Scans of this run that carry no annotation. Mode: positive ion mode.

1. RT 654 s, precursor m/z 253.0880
59.064 = 391
116.969 = 676
134.979 = 56
195.037 = 999
253.092 = 99

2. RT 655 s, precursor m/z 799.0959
217.019 = 591
393.022 = 85
411.048 = 999
587.074 = 91
605.075 = 358
781.094 = 60

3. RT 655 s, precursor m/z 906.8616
577.517 = 447
603.536 = 110
604.538 = 404
605.544 = 612
606.554 = 645
607.559 = 999
609.573 = 43
633.580 = 391
889.810 = 49

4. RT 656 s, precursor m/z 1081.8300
116.975 = 44
184.078 = 54
195.036 = 858
369.354 = 52
430.944 = 38
1081.828 = 999

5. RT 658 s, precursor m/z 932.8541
603.532 = 257
605.542 = 19
631.563 = 47
632.570 = 50
633.575 = 378
634.590 = 17
635.597 = 45
932.854 = 999

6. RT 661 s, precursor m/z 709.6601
59.063 = 394
709.655 = 999

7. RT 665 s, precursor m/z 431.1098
116.969 = 175
195.036 = 742
237.083 = 999
431.112 = 95

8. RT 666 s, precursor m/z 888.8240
237.082 = 66
565.538 = 41
575.505 = 45
589.552 = 999
591.536 = 81
591.567 = 514
593.586 = 71
601.521 = 211
603.537 = 193
615.563 = 63
617.582 = 110
871.804 = 183

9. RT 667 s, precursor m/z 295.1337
116.968 = 529
134.979 = 60
195.036 = 971
237.083 = 999
295.136 = 40

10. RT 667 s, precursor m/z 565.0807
195.036 = 316
310.997 = 69
329.008 = 137
371.053 = 999
565.086 = 73

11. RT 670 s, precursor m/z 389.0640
116.968 = 258
195.036 = 999
371.053 = 233
389.063 = 70

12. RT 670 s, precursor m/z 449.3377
59.062 = 999
116.969 = 46
195.034 = 158
254.094 = 45
329.969 = 116
449.335 = 887

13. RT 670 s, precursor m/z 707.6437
59.062 = 290
195.036 = 14
648.561 = 26
707.637 = 999

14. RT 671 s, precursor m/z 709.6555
59.061 = 385
133.090 = 35
177.119 = 60
195.037 = 53
217.021 = 33
369.353 = 131
384.354 = 45
384.381 = 89
674.612 = 59
700.934 = 187
709.656 = 999

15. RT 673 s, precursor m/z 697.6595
59.063 = 401
135.116 = 52
147.119 = 52
161.134 = 46
397.384 = 645
398.383 = 999
582.539 = 143
697.657 = 888

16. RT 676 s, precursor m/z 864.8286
563.537 = 190
565.552 = 982
577.516 = 258
591.567 = 999
593.589 = 50
605.555 = 43
806.555 = 78
847.809 = 178
864.831 = 841

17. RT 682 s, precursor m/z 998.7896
599.500 = 42
601.518 = 43
661.608 = 69
701.628 = 41
701.648 = 90
804.548 = 54
913.813 = 999
916.818 = 75
940.837 = 46
998.789 = 839

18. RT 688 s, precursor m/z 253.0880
59.063 = 433
116.969 = 657
134.978 = 61
195.036 = 999
253.088 = 105

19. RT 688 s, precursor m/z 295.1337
116.968 = 485
134.979 = 60
195.036 = 925
237.083 = 999

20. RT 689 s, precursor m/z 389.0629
116.968 = 277
195.037 = 999
371.053 = 233
389.064 = 66

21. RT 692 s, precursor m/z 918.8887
369.351 = 83
575.501 = 106
577.516 = 62
603.530 = 84
617.587 = 51
619.600 = 999
621.614 = 341
645.615 = 866
647.628 = 250
673.643 = 67
901.850 = 206

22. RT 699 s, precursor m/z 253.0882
59.063 = 423
116.969 = 673
134.979 = 60
195.036 = 999
253.089 = 120

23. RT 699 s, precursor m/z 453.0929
217.017 = 350
259.064 = 999
453.095 = 301

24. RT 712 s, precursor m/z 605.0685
217.018 = 999
411.047 = 883
605.071 = 109

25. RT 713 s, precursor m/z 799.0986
217.018 = 570
411.046 = 999
605.073 = 298
799.102 = 166

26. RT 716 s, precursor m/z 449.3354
59.063 = 886
116.970 = 38
195.036 = 138
196.039 = 38
197.044 = 48
253.087 = 37
255.096 = 50
449.338 = 999

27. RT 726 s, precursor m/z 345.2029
59.063 = 411
104.993 = 231
180.978 = 50
181.014 = 180
199.027 = 70
216.025 = 49
225.008 = 54
241.066 = 40
262.980 = 999
263.016 = 42
328.081 = 963
328.204 = 56
345.203 = 513

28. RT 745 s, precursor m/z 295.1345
116.968 = 549
134.979 = 68
195.036 = 999
237.083 = 999
295.136 = 42

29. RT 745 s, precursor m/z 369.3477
59.063 = 104
107.968 = 70
121.098 = 47
147.119 = 83
161.131 = 79
175.125 = 45
189.165 = 64
195.032 = 67
203.177 = 54
215.178 = 50
243.207 = 79
257.238 = 48
259.243 = 65
287.194 = 57
309.024 = 60
327.076 = 80
352.245 = 50
369.348 = 999

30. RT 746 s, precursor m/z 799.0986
217.018 = 572
411.047 = 999
587.060 = 53
605.073 = 320
799.099 = 204

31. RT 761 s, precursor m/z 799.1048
217.018 = 560
411.046 = 999
587.059 = 46
605.074 = 318
799.101 = 180

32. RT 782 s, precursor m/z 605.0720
217.018 = 999
411.046 = 898
605.076 = 105

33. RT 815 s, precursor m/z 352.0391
146.874 = 183
148.889 = 265
195.035 = 51
232.983 = 999
250.993 = 310
292.025 = 66
293.004 = 714
311.018 = 145
352.040 = 187

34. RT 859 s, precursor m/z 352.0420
59.063 = 41
146.873 = 173
148.889 = 253
232.982 = 999
250.993 = 208
292.021 = 86
293.004 = 687
311.014 = 140
352.041 = 135

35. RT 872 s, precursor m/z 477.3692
59.063 = 536
195.036 = 220
217.016 = 137
223.027 = 50
259.066 = 42
269.041 = 25
283.228 = 57
314.983 = 147
345.082 = 29
356.914 = 29
372.944 = 120
398.949 = 72
416.976 = 111
416.994 = 79
417.058 = 306
442.327 = 76
460.280 = 166
477.368 = 999

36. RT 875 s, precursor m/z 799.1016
217.017 = 623
411.046 = 999
587.060 = 59
605.073 = 304
799.104 = 178

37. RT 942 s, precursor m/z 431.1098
116.968 = 163
195.036 = 696
237.083 = 999
431.111 = 90

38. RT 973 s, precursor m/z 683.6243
59.062 = 256
217.018 = 26
237.084 = 28
253.093 = 43
545.290 = 84
545.389 = 84
545.406 = 42
579.529 = 173
610.400 = 67
623.264 = 67
623.310 = 202
666.462 = 383
683.627 = 999

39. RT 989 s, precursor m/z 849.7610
59.062 = 39
549.475 = 24
549.490 = 24
550.489 = 51
551.504 = 10
552.495 = 19
575.498 = 29
576.508 = 65
577.525 = 6
578.518 = 34
578.546 = 13
604.540 = 7
849.764 = 999

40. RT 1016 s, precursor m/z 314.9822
59.065 = 62
98.976 = 124
116.966 = 119
150.975 = 72
151.030 = 99
194.959 = 82
210.992 = 85
227.021 = 166
232.999 = 247
254.972 = 194
255.001 = 235
255.047 = 235
256.964 = 460
274.966 = 98
284.956 = 161
296.947 = 51
296.981 = 89
314.986 = 999

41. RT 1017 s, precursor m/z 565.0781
195.036 = 257
310.996 = 59
329.008 = 127
371.054 = 999
565.083 = 84

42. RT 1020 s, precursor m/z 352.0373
146.874 = 168
148.889 = 235
232.982 = 999
250.993 = 270
292.020 = 74
293.005 = 699
311.014 = 148
352.041 = 190

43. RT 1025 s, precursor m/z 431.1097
116.968 = 170
195.036 = 727
237.083 = 999
431.110 = 87

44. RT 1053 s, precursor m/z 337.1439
59.063 = 329
195.036 = 42
201.046 = 206
216.950 = 66
232.981 = 57
238.086 = 43
276.948 = 43
277.025 = 144
279.093 = 999
337.145 = 313

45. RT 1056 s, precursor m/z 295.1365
116.969 = 542
134.979 = 66
195.037 = 991
237.084 = 999

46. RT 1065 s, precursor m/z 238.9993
59.055 = 28
80.949 = 45
88.938 = 29
98.978 = 40
105.035 = 96
116.968 = 235
117.971 = 61
152.889 = 30
160.987 = 32
160.999 = 25
163.075 = 158
178.987 = 65
180.978 = 232
196.039 = 52
197.040 = 158
198.989 = 40
221.054 = 27
239.000 = 999

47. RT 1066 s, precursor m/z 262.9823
82.999 = 71
98.976 = 49
101.009 = 109
101.951 = 58
104.993 = 677
143.019 = 112
143.055 = 131
161.029 = 28
161.065 = 32
162.006 = 32
180.978 = 108
203.076 = 98
203.113 = 49
220.971 = 28
262.981 = 999

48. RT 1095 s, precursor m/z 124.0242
81.056 = 93
82.998 = 999
101.011 = 452
111.003 = 316
124.024 = 300

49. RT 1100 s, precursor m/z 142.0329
55.055 = 98
55.058 = 54
58.064 = 67
59.059 = 90
71.945 = 155
73.949 = 101
82.015 = 106
82.999 = 999
96.087 = 115
98.975 = 58
100.024 = 95
100.971 = 228
100.980 = 404
101.010 = 411
111.006 = 185
113.954 = 187
124.025 = 839
142.037 = 523

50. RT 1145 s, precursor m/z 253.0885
59.063 = 323
116.968 = 652
134.979 = 58
195.036 = 999
253.089 = 101

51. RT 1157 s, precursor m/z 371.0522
59.063 = 464
114.950 = 83
116.968 = 256
129.055 = 93
146.874 = 124
148.887 = 179
195.038 = 639
232.984 = 468
248.915 = 77
250.994 = 149
268.952 = 201
293.005 = 433
308.964 = 115
311.017 = 144
326.950 = 133
329.005 = 207
355.072 = 92
371.053 = 999

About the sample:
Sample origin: Homo sapiens
Sample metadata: clinical group: healthy control; material: fasted plasma; method: positive mode QTOF
Dataset: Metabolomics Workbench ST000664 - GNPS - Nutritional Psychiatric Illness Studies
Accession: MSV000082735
